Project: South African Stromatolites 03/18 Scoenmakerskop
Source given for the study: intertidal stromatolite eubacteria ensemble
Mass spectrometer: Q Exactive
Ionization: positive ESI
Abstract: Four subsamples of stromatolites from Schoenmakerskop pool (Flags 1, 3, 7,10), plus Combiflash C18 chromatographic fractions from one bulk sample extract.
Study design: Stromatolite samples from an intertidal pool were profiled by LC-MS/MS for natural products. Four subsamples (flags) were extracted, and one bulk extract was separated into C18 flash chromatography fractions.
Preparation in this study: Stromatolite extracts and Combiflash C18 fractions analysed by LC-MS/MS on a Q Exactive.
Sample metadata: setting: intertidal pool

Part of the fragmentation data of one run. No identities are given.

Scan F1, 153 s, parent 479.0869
178.0686; 23%
206.0637; 100%
236.0203; 5%
356.0174; 4%
360.9768; 3%
369.0775; 2%
434.0286; 69%
479.0843; 5%

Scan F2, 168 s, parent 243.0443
179.0016; 14%
197.0122; 100%
215.0228; 39%
220.0285; 10%
238.0390; 3%

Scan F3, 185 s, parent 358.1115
144.0331; 2%
160.0648; 3%
182.0853; 5%
184.1011; 20%
186.1162; 3%
198.0808; 2%
200.0961; 6%
202.1116; 56%
204.1270; 9%
216.0916; 9%
220.1222; 11%
225.1284; 2%
234.1008; 3%
248.1176; 22%
266.1276; 13%
294.0682; 5%
312.0791; 100%
330.0898; 44%
335.0944; 11%
353.1066; 2%

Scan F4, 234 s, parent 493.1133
90.9769; 7%
159.0278; 21%
219.1746; 12%
220.9344; 8%
283.8954; 4%
288.9208; 8%
377.1956; 37%
493.1133; 100%

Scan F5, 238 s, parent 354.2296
114.9065; 3%
136.0620; 100%
219.1747; 64%
262.7604; 2%
312.0633; 9%
313.0672; 58%
354.2287; 19%

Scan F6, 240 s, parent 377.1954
106.9712; 3%
122.0769; 2%
132.8454; 3%
159.0282; 83%
188.0349; 14%
203.1433; 6%
215.0627; 3%
219.1750; 66%
241.1567; 7%
287.0820; 3%
377.1949; 100%

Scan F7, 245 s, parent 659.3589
163.0728; 17%
177.0885; 100%
207.0992; 82%
237.1104; 2%
239.1248; 8%
253.1415; 10%
269.1355; 9%
283.1516; 39%
301.1628; 8%
329.1918; 2%
597.3250; 2%

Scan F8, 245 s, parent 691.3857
163.0729; 17%
177.0886; 100%
207.0992; 95%
223.1300; 3%
237.1105; 4%
239.1254; 9%
253.1414; 9%
269.1366; 9%
283.1519; 44%
301.1622; 9%
329.1933; 4%
359.2048; 3%
377.2163; 4%
597.3238; 4%

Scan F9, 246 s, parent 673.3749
78.0370; 3%
150.8175; 4%
177.0887; 100%
207.0992; 75%
253.1417; 7%
272.2199; 4%
283.1518; 44%
300.8897; 4%
301.1612; 5%
614.0392; 4%

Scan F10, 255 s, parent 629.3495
177.0887; 100%
207.0992; 87%
253.1412; 8%
264.2813; 2%
269.1375; 4%
283.1519; 54%
289.7434; 2%
301.1629; 11%
356.2462; 3%
430.3286; 3%
442.5077; 4%

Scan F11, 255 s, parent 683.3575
82.0538; 3%
337.1602; 100%
369.1862; 19%
514.4181; 4%
615.1236; 4%
683.3558; 19%

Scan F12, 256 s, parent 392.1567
87.9772; 26%
90.9767; 5%
132.0457; 2%
149.0237; 23%
150.0272; 10%
173.9886; 13%
392.1563; 100%
